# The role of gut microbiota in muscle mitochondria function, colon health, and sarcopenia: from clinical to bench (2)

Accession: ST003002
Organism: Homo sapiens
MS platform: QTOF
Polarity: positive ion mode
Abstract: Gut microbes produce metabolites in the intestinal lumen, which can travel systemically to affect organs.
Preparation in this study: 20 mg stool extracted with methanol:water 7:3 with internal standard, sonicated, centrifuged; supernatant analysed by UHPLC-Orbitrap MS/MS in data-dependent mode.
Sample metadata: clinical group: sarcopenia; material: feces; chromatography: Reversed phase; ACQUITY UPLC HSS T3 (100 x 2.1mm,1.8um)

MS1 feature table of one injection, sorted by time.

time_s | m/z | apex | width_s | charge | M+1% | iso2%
451 | 251.201 | 6.4e2 | 23 | - | - | -
452 | 180.101 | 3.7e2 | 2 | - | - | -
453 | 482.405 | 3.0e2 | 6 | - | - | -
453 | 375.289 | 4.9e2 | 2 | - | - | -
454 | 407.302 | 2.6e2 | 2 | - | - | -
454 | 421.317 | 5.9e2 | 3 | - | - | -
455 | 751.509 | 1.6e3 | 3 | 1 | 39 | -
455 | 768.536 | 6.1e2 | 2 | - | - | -
455 | 474.227 | 4.1e2 | 2 | - | - | -
455 | 157.974 | 3.9e2 | 3 | - | - | -
455 | 465.178 | 1.0e3 | 3 | - | - | -
455 | 487.160 | 5.4e2 | 2 | - | - | -
455 | 130.159 | 4.1e2 | 36 | - | - | -
456 | 339.159 | 6.9e2 | 2 | - | - | -
456 | 383.148 | 5.2e2 | 2 | - | - | -
456 | 338.968 | 3.5e2 | 3 | - | - | -
457 | 457.304 | 7.8e2 | 2 | - | - | -
458 | 690.565 | 8.1e2 | 5 | 1 | 52 | -
458 | 309.258 | 1.4e3 | 4 | - | - | -
459 | 408.310 | 1.8e3 | 4 | 1 | 32 | -
459 | 449.335 | 1.7e3 | 3 | 1 | 28 | -
459 | 882.500 | 1.2e3 | 3 | 1 | 42 | -
459 | 498.243 | 1.0e3 | 4 | - | - | -
459 | 337.252 | 5.6e2 | 3 | - | - | -
459 | 861.499 | 5.2e2 | 3 | 1 | 54 | -
459 | 904.490 | 5.2e2 | 2 | - | - | -
459 | 514.217 | 4.3e2 | 2 | - | - | -
460 | 450.405 | 4.7e2 | 6 | - | - | -
460 | 409.341 | 4.5e2 | 4 | - | - | -
462 | 535.321 | 2.7e2 | 2 | - | - | -
462 | 297.242 | 1.5e3 | 35 | - | - | -
462 | 827.468 | 8.0e2 | 2 | - | - | -
462 | 464.336 | 5.3e2 | 3 | - | - | -
463 | 473.263 | 5.8e2 | 3 | - | - | -
463 | 107.086 | 5.2e2 | 4 | - | - | -
463 | 295.117 | 4.7e2 | 2 | - | - | -
464 | 135.080 | 1.4e3 | 4 | - | - | -
464 | 851.395 | 1.2e3 | 3 | 1 | 64 | -
464 | 716.506 | 8.4e2 | 3 | - | - | -
464 | 427.353 | 2.8e2 | 3 | - | - | -
464 | 460.269 | 9.0e2 | 3 | - | - | -
464 | 91.055 | 7.7e2 | 3 | - | - | -
464 | 446.254 | 5.4e2 | 2 | - | - | -
465 | 547.327 | 1.2e3 | 3 | 1 | 32 | -
465 | 694.140 | 2.2e2 | 5 | - | - | -
465 | 107.967 | 3.4e2 | 5 | - | - | -
466 | 337.235 | 1.5e3 | 8 | - | - | -
467 | 549.342 | 7.9e2 | 3 | - | - | -
467 | 328.248 | 4.7e2 | 36 | - | - | -
467 | 466.351 | 1.1e3 | 3 | - | - | -
467 | 389.269 | 1.1e3 | 3 | - | - | -
467 | 371.257 | 9.0e2 | 3 | - | - | -
467 | 457.303 | 6.1e2 | 3 | - | - | -
467 | 435.321 | 5.2e2 | 3 | - | - | -
467 | 417.311 | 4.2e2 | 2 | - | - | -
468 | 411.250 | 1.5e3 | 3 | - | - | -
468 | 291.194 | 8.5e2 | 23 | - | - | -
468 | 427.224 | 3.6e2 | 2 | - | - | -
468 | 690.565 | 3.5e2 | 2 | - | - | -
469 | 271.063 | 1.0e3 | 4 | - | - | -
469 | 445.302 | 4.2e2 | 2 | - | - | -
470 | 284.295 | 7.1e2 | 6 | - | - | -
470 | 526.430 | 2.3e2 | 8 | - | - | -
470 | 269.211 | 1.0e3 | 18 | - | - | -
470 | 240.987 | 2.8e2 | 6 | - | - | -
471 | 309.204 | 5.3e2 | 35 | - | - | -
472 | 256.964 | 1.3e3 | 36 | - | - | -
472 | 251.200 | 6.0e2 | 28 | - | - | -
472 | 457.329 | 3.2e2 | 4 | - | - | -
474 | 459.346 | 8.2e2 | 3 | - | - | -
474 | 180.978 | 1.4e3 | 35 | - | - | -
474 | 464.336 | 1.1e3 | 3 | - | - | -
474 | 405.311 | 5.0e2 | 3 | - | - | -
474 | 375.251 | 4.8e2 | 3 | - | - | -
474 | 423.322 | 3.9e2 | 2 | - | - | -
474 | 281.247 | 1.1e3 | 32 | - | - | -
474 | 445.302 | 6.4e2 | 3 | - | - | -
474 | 517.385 | 4.9e2 | 5 | - | - | -
475 | 335.258 | 8.2e2 | 4 | - | - | -
475 | 351.214 | 6.2e2 | 34 | - | - | -
475 | 517.349 | 4.3e2 | 28 | - | - | -
476 | 209.154 | 1.4e3 | 4 | - | - | -
476 | 262.981 | 5.6e2 | 34 | - | - | -
476 | 471.312 | 3.3e2 | 2 | - | - | -
476 | 443.349 | 2.9e2 | 3 | - | - | -
477 | 321.240 | 6.1e2 | 33 | - | - | -
477 | 453.167 | 5.4e2 | 2 | - | - | -
477 | 549.342 | 3.5e2 | 2 | - | - | -
477 | 599.409 | 8.7e2 | 8 | 1 | 55 | -
477 | 119.086 | 8.7e2 | 3 | - | - | -
477 | 425.338 | 6.2e2 | 5 | - | - | -
477 | 447.319 | 4.7e2 | 4 | - | - | -
478 | 228.129 | 5.2e2 | 33 | - | - | -
479 | 158.997 | 3.7e2 | 31 | - | - | -
479 | 337.107 | 3.6e2 | 2 | - | - | -
479 | 440.277 | 1.6e3 | 6 | - | - | -
479 | 367.332 | 4.8e2 | 6 | - | - | -
479 | 163.133 | 4.5e2 | 34 | - | - | -
479 | 130.159 | 3.8e2 | 38 | - | - | -
480 | 694.139 | 2.4e2 | 4 | - | - | -
480 | 89.060 | 2.2e2 | 4 | - | - | -
482 | 462.258 | 4.9e2 | 7 | - | - | -
483 | 104.993 | 7.2e2 | 35 | - | - | -
483 | 82.998 | 3.5e2 | 9 | - | - | -
483 | 295.227 | 1.3e3 | 6 | - | - | -
483 | 330.264 | 5.4e2 | 2 | - | - | -
484 | 313.237 | 1.1e3 | 3 | - | - | -
484 | 425.337 | 3.6e2 | 3 | - | - | -
485 | 433.331 | 7.2e2 | 3 | - | - | -
485 | 432.238 | 6.6e2 | 3 | - | - | -
485 | 119.086 | 4.9e2 | 3 | - | - | -
485 | 453.166 | 3.2e2 | 2 | - | - | -
486 | 437.193 | 1.5e3 | 3 | 1 | 37 | -
486 | 80.948 | 2.6e2 | 5 | - | - | -
486 | 124.024 | 8.1e2 | 35 | - | - | -
486 | 277.180 | 4.5e2 | 3 | - | - | -
487 | 349.198 | 6.7e2 | 5 | - | - | -
488 | 311.222 | 5.2e2 | 30 | - | - | -
488 | 529.889 | 4.0e2 | 36 | - | - | -
489 | 462.258 | 7.5e2 | 3 | - | - | -
489 | 316.321 | 5.3e2 | 9 | - | - | -
489 | 339.252 | 4.5e2 | 5 | - | - | -
490 | 482.403 | 3.2e2 | 8 | - | - | -
490 | 473.325 | 2.7e2 | 5 | - | - | -
490 | 549.342 | 1.5e3 | 3 | 1 | 31 | -
490 | 157.974 | 5.1e2 | 32 | - | - | -
490 | 332.280 | 4.0e2 | 26 | - | - | -
491 | 338.967 | 4.9e2 | 34 | - | - | -
492 | 487.341 | 7.7e2 | 5 | - | - | -
492 | 319.224 | 1.1e3 | 21 | - | - | -
493 | 328.321 | 1.0e3 | 10 | - | - | -
493 | 314.268 | 7.5e2 | 25 | - | - | -
493 | 142.976 | 7.1e2 | 35 | - | - | -
493 | 350.269 | 3.6e2 | 2 | - | - | -
493 | 107.967 | 4.8e2 | 26 | - | - | -
493 | 353.102 | 4.0e2 | 2 | - | - | -
495 | 457.329 | 3.3e2 | 6 | - | - | -
495 | 418.389 | 3.6e2 | 4 | - | - | -
496 | 500.259 | 1.5e3 | 2 | - | - | -
496 | 473.240 | 6.1e2 | 4 | - | - | -
496 | 516.233 | 4.3e2 | 4 | - | - | -
496 | 490.245 | 3.3e2 | 3 | - | - | -
496 | 929.479 | 6.1e2 | 3 | - | - | -
497 | 410.326 | 1.6e3 | 5 | 1 | 30 | -
497 | 375.289 | 1.2e3 | 4 | - | - | -
498 | 889.485 | 4.3e2 | 3 | - | - | -
498 | 339.268 | 1.1e3 | 4 | - | - | -
498 | 424.283 | 3.4e2 | 3 | - | - | -
500 | 282.278 | 2.2e2 | 3 | - | - | -
500 | 830.640 | 5.3e2 | 3 | 1 | 67 | -
500 | 513.354 | 2.6e2 | 2 | - | - | -
501 | 476.306 | 1.5e3 | 2 | 1 | 41 | -
501 | 373.273 | 1.3e3 | 4 | - | - | -
501 | 461.337 | 1.3e3 | 3 | 1 | 27 | -
501 | 355.263 | 7.7e2 | 3 | - | - | -
501 | 803.540 | 6.8e2 | 2 | - | - | -
501 | 851.613 | 5.3e2 | 2 | - | - | -
501 | 463.305 | 4.1e2 | 3 | - | - | -
501 | 286.310 | 3.5e2 | 8 | - | - | -
501 | 130.159 | 2.9e2 | 2 | - | - | -
501 | 897.677 | 1.0e3 | 2 | 1 | 87 | 40
501 | 828.626 | 6.2e2 | 2 | - | - | -
501 | 850.607 | 5.8e2 | 2 | - | - | -
501 | 289.191 | 5.3e2 | 3 | - | - | -
501 | 591.375 | 4.3e2 | 3 | - | - | -
502 | 339.250 | 6.2e2 | 2 | - | - | -
502 | 331.339 | 3.3e2 | 10 | - | - | -
503 | 483.308 | 3.2e2 | 2 | - | - | -
503 | 311.221 | 5.1e2 | 12 | - | - | -
503 | 81.070 | 3.4e2 | 5 | - | - | -
504 | 468.368 | 1.1e3 | 3 | - | - | -
504 | 298.246 | 4.0e2 | 35 | - | - | -
504 | 415.211 | 3.2e2 | 2 | - | - | -
504 | 309.205 | 3.5e2 | 3 | - | - | -
505 | 289.140 | 3.4e2 | 2 | - | - | -
506 | 335.219 | 5.6e2 | 11 | - | - | -
506 | 328.247 | 3.3e2 | 6 | - | - | -
506 | 313.238 | 3.2e2 | 2 | - | - | -
507 | 101.950 | 1.1e3 | 45 | - | - | -
507 | 321.240 | 5.2e2 | 58 | - | - | -
507 | 351.214 | 3.8e2 | 39 | - | - | -
507 | 346.258 | 3.4e2 | 16 | - | - | -
507 | 140.002 | 1.6e3 | 41 | - | - | -
507 | 281.247 | 8.5e2 | 47 | - | - | -
507 | 251.200 | 3.6e2 | 11 | - | - | -
507 | 466.352 | 3.0e2 | 4 | - | - | -
508 | 297.242 | 1.8e3 | 50 | - | - | -
508 | 517.348 | 5.1e2 | 20 | - | - | -
508 | 529.349 | 3.1e2 | 2 | - | - | -
508 | 298.346 | 2.8e2 | 2 | - | - | -
508 | 280.236 | 2.6e2 | 6 | - | - | -
509 | 468.368 | 1.8e3 | 3 | 1 | 24 | -
509 | 157.018 | 6.9e2 | 33 | - | - | -
509 | 320.228 | 5.6e2 | 27 | - | - | -
509 | 332.279 | 4.6e2 | 33 | - | - | -
509 | 454.293 | 4.0e2 | 2 | - | - | -
509 | 240.987 | 3.0e2 | 7 | - | - | -
509 | 356.352 | 1.1e3 | 5 | - | - | -
509 | 157.974 | 5.2e2 | 54 | - | - | -
510 | 180.978 | 1.2e3 | 40 | - | - | -
510 | 392.254 | 7.6e2 | 3 | - | - | -
510 | 531.328 | 5.1e2 | 3 | - | - | -
510 | 414.236 | 3.4e2 | 2 | - | - | -
510 | 385.248 | 7.1e2 | 3 | - | - | -
510 | 473.325 | 6.9e2 | 4 | - | - | -
510 | 80.948 | 3.0e2 | 7 | - | - | -
511 | 437.193 | 5.6e2 | 3 | - | - | -
511 | 82.998 | 2.6e2 | 5 | - | - | -
511 | 415.211 | 8.6e2 | 3 | - | - | -
511 | 361.194 | 4.8e2 | 3 | - | - | -
511 | 269.211 | 3.4e2 | 6 | - | - | -
512 | 256.964 | 9.4e2 | 35 | - | - | -
512 | 158.997 | 2.8e2 | 11 | - | - | -
512 | 425.268 | 4.0e2 | 2 | - | - | -
512 | 421.346 | 2.8e2 | 3 | - | - | -
513 | 314.269 | 9.1e2 | 36 | - | - | -
513 | 439.357 | 4.9e2 | 3 | - | - | -
513 | 328.321 | 4.7e2 | 7 | - | - | -
514 | 457.330 | 4.7e2 | 23 | - | - | -
514 | 81.070 | 3.3e2 | 7 | - | - | -
514 | 296.258 | 8.2e2 | 3 | - | - | -
514 | 262.981 | 5.5e2 | 50 | - | - | -
515 | 475.341 | 5.5e2 | 21 | - | - | -
515 | 417.335 | 4.9e2 | 3 | - | - | -
516 | 515.333 | 6.5e2 | 17 | - | - | -
516 | 570.457 | 3.2e2 | 4 | - | - | -
516 | 240.987 | 3.0e2 | 4 | - | - | -
517 | 104.993 | 8.4e2 | 51 | - | - | -
518 | 445.330 | 4.0e2 | 2 | - | - | -
518 | 245.151 | 9.6e2 | 3 | - | - | -
518 | 333.203 | 5.0e2 | 59 | - | - | -
519 | 158.997 | 3.0e2 | 3 | - | - | -
521 | 476.274 | 1.3e3 | 3 | - | - | -
521 | 465.282 | 9.6e2 | 3 | - | - | -
521 | 337.235 | 7.5e2 | 49 | - | - | -
521 | 444.365 | 6.1e2 | 8 | - | - | -
521 | 542.488 | 5.8e2 | 3 | - | - | -
522 | 376.321 | 4.1e2 | 2 | - | - | -
522 | 81.070 | 2.6e2 | 3 | - | - | -
523 | 309.205 | 6.6e2 | 5 | - | - | -
523 | 291.194 | 3.9e2 | 13 | - | - | -
524 | 411.362 | 1.8e3 | 7 | 1 | 36 | -
524 | 149.096 | 3.8e2 | 6 | - | - | -
525 | 189.128 | 8.5e2 | 7 | - | - | -
525 | 529.889 | 5.6e2 | 77 | - | - | -
525 | 487.375 | 9.8e2 | 8 | 1 | 34 | -
526 | 496.339 | 6.1e2 | 3 | - | - | -
526 | 459.346 | 5.4e2 | 42 | - | - | -
526 | 441.336 | 5.3e2 | 35 | - | - | -
527 | 502.357 | 3.9e2 | 13 | - | - | -
528 | 439.211 | 9.9e2 | 3 | - | - | -
528 | 425.341 | 9.2e2 | 15 | 1 | 42 | -
528 | 408.086 | 8.7e2 | 3 | - | - | -
528 | 429.372 | 6.4e2 | 8 | - | - | -
528 | 512.478 | 4.2e2 | 3 | - | - | -
529 | 599.408 | 1.3e3 | 6 | - | - | -
529 | 600.415 | 1.1e3 | 15 | 1 | 38 | -
529 | 229.140 | 2.9e2 | 5 | - | - | -
529 | 142.976 | 5.7e2 | 49 | - | - | -
530 | 319.224 | 1.4e3 | 80 | - | - | -
530 | 501.354 | 1.1e3 | 19 | - | - | -
530 | 332.332 | 6.1e2 | 6 | - | - | -
531 | 81.070 | 2.7e2 | 4 | - | - | -
532 | 415.320 | 7.6e2 | 3 | - | - | -
532 | 461.361 | 4.0e2 | 14 | - | - | -
532 | 470.383 | 4.5e2 | 7 | - | - | -
533 | 279.232 | 1.4e3 | 72 | - | - | -
533 | 369.263 | 1.2e3 | 3 | - | - | -
533 | 409.256 | 6.9e2 | 3 | - | - | -
534 | 483.344 | 5.8e2 | 3 | - | - | -
534 | 280.235 | 3.1e2 | 5 | - | - | -
536 | 515.334 | 1.2e3 | 3 | 1 | 26 | -
536 | 457.331 | 6.2e2 | 5 | - | - | -
536 | 130.159 | 5.5e2 | 80 | - | - | -
536 | 322.273 | 3.8e2 | 2 | - | - | -
537 | 475.341 | 4.9e2 | 9 | - | - | -
538 | 316.284 | 6.6e2 | 6 | - | - | -
538 | 80.948 | 3.9e2 | 35 | - | - | -
539 | 124.024 | 7.5e2 | 46 | - | - | -
539 | 500.378 | 2.5e2 | 3 | - | - | -
539 | 505.342 | 7.2e2 | 3 | - | - | -
540 | 393.261 | 4.4e2 | 2 | - | - | -
540 | 349.273 | 3.2e2 | 4 | - | - | -
540 | 407.276 | 3.1e2 | 3 | - | - | -
541 | 389.265 | 1.2e3 | 6 | - | - | -
541 | 438.297 | 5.3e2 | 3 | - | - | -
542 | 332.279 | 3.5e2 | 6 | - | - | -
542 | 517.347 | 3.2e2 | 8 | - | - | -
542 | 457.278 | 2.9e2 | 9 | - | - | -
543 | 611.285 | 8.0e2 | 3 | - | - | -
543 | 427.356 | 1.6e3 | 3 | 1 | 31 | -
543 | 411.362 | 6.5e2 | 3 | - | - | -
543 | 401.305 | 5.6e2 | 3 | - | - | -
544 | 452.321 | 4.6e2 | 16 | - | - | -
544 | 429.371 | 3.9e2 | 3 | - | - | -
544 | 409.346 | 3.7e2 | 2 | - | - | -
544 | 487.374 | 3.7e2 | 3 | - | - | -
545 | 351.214 | 2.7e2 | 5 | - | - | -
546 | 601.418 | 3.5e2 | 6 | - | - | -
546 | 479.297 | 4.4e2 | 3 | - | - | -
547 | 322.274 | 1.1e3 | 3 | - | - | -
547 | 362.266 | 4.4e2 | 2 | - | - | -
547 | 482.405 | 2.5e2 | 6 | - | - | -
548 | 186.119 | 3.3e2 | 7 | - | - | -
548 | 570.916 | 2.7e2 | 3 | - | - | -
548 | 517.314 | 4.0e2 | 8 | - | - | -
549 | 526.430 | 3.2e2 | 34 | - | - | -
550 | 471.308 | 2.5e2 | 4 | - | - | -
551 | 425.340 | 1.2e3 | 10 | 1 | 37 | -
551 | 165.091 | 3.2e2 | 11 | - | - | -
551 | 229.141 | 2.7e2 | 3 | - | - | -
552 | 415.320 | 8.6e2 | 4 | - | - | -
552 | 570.457 | 3.3e2 | 5 | - | - | -
553 | 158.963 | 2.9e2 | 5 | - | - | -
553 | 473.363 | 3.9e2 | 2 | - | - | -
554 | 417.335 | 4.2e2 | 4 | - | - | -
554 | 383.279 | 8.2e2 | 3 | - | - | -
554 | 459.345 | 3.4e2 | 15 | - | - | -
555 | 358.368 | 9.1e2 | 6 | - | - | -
555 | 423.272 | 6.8e2 | 3 | - | - | -
555 | 461.362 | 6.7e2 | 11 | 1 | 44 | -
555 | 433.331 | 2.6e2 | 6 | - | - | -
555 | 295.227 | 1.1e3 | 15 | - | - | -
555 | 277.216 | 4.6e2 | 7 | - | - | -
555 | 317.208 | 4.2e2 | 3 | - | - | -
555 | 367.283 | 4.0e2 | 2 | - | - | -
555 | 547.359 | 2.6e2 | 3 | - | - | -
556 | 322.273 | 9.8e2 | 3 | - | - | -
556 | 362.266 | 9.4e2 | 2 | - | - | -
556 | 359.294 | 8.4e2 | 3 | - | - | -
556 | 455.312 | 6.5e2 | 4 | - | - | -
556 | 385.292 | 5.4e2 | 2 | - | - | -
556 | 326.378 | 2.6e2 | 3 | - | - | -
556 | 457.285 | 3.1e2 | 4 | - | - | -
556 | 596.351 | 2.5e2 | 5 | - | - | -
556 | 570.915 | 2.4e2 | 3 | - | - | -
557 | 400.282 | 1.6e3 | 2 | - | - | -
557 | 378.300 | 1.4e3 | 3 | 1 | 27 | -
557 | 789.561 | 7.5e2 | 3 | 1 | 47 | -
557 | 475.343 | 2.8e2 | 5 | - | - | -
557 | 265.111 | 2.7e2 | 3 | - | - | -
557 | 471.308 | 2.6e2 | 5 | - | - | -
557 | 423.308 | 3.6e2 | 13 | - | - | -
558 | 298.274 | 8.1e2 | 3 | - | - | -
558 | 320.256 | 7.6e2 | 2 | - | - | -
558 | 485.326 | 5.3e2 | 8 | - | - | -
558 | 517.349 | 4.3e2 | 2 | - | - | -
558 | 499.375 | 8.8e2 | 6 | 1 | 34 | -
558 | 517.314 | 4.9e2 | 3 | - | - | -
558 | 441.372 | 4.7e2 | 8 | - | - | -
558 | 441.335 | 3.8e2 | 11 | - | - | -
559 | 464.313 | 3.7e2 | 3 | - | - | -
559 | 142.976 | 3.3e2 | 4 | - | - | -
559 | 305.285 | 2.8e2 | 6 | - | - | -
561 | 453.319 | 7.5e2 | 4 | - | - | -
561 | 532.336 | 7.4e2 | 5 | - | - | -
561 | 317.208 | 3.4e2 | 2 | - | - | -
561 | 405.298 | 1.1e3 | 11 | 1 | 29 | -
561 | 427.282 | 5.2e2 | 3 | - | - | -
561 | 157.017 | 2.5e2 | 6 | - | - | -
562 | 293.209 | 6.2e2 | 5 | - | - | -
563 | 484.341 | 3.7e2 | 2 | - | - | -
563 | 475.341 | 3.3e2 | 5 | - | - | -
563 | 331.303 | 3.1e2 | 3 | - | - | -
564 | 497.323 | 1.1e3 | 3 | - | - | -
564 | 324.290 | 7.8e2 | 3 | - | - | -
564 | 439.320 | 4.2e2 | 3 | - | - | -
564 | 364.282 | 3.7e2 | 2 | - | - | -
564 | 342.300 | 1.4e3 | 3 | 1 | 28 | -
564 | 436.081 | 6.1e2 | 3 | - | - | -
566 | 507.358 | 1.7e3 | 3 | 1 | 37 | -
566 | 80.948 | 4.5e2 | 23 | - | - | -
567 | 391.224 | 1.4e3 | 3 | - | - | -
567 | 163.133 | 5.0e2 | 80 | - | - | -
567 | 307.263 | 4.9e2 | 4 | - | - | -
567 | 289.253 | 4.6e2 | 3 | - | - | -
567 | 482.405 | 3.1e2 | 16 | - | - | -
568 | 107.967 | 6.0e2 | 24 | - | - | -
568 | 411.321 | 5.7e2 | 3 | - | - | -
568 | 439.357 | 1.1e3 | 3 | 1 | 29 | -
568 | 223.169 | 7.6e2 | 5 | - | - | -
568 | 104.993 | 7.6e2 | 24 | - | - | -
570 | 89.060 | 2.9e2 | 7 | - | - | -
570 | 312.289 | 5.9e2 | 3 | - | - | -
570 | 352.281 | 4.2e2 | 5 | - | - | -
571 | 443.351 | 1.2e3 | 7 | 1 | 35 | -
571 | 501.354 | 1.1e3 | 6 | 1 | 37 | -
571 | 412.269 | 5.3e2 | 3 | - | - | -
571 | 142.976 | 3.0e2 | 5 | - | - | -
571 | 461.361 | 4.7e2 | 16 | - | - | -
571 | 415.284 | 4.7e2 | 3 | - | - | -
571 | 158.964 | 4.1e2 | 19 | - | - | -
571 | 599.408 | 2.8e2 | 4 | - | - | -
572 | 229.141 | 4.3e2 | 17 | - | - | -
572 | 570.915 | 2.8e2 | 9 | - | - | -
572 | 205.143 | 7.7e2 | 81 | - | - | -
572 | 453.335 | 5.8e2 | 5 | - | - | -
573 | 441.261 | 3.3e2 | 13 | - | - | -
573 | 517.348 | 3.1e2 | 12 | - | - | -
574 | 301.141 | 1.1e3 | 4 | - | - | -
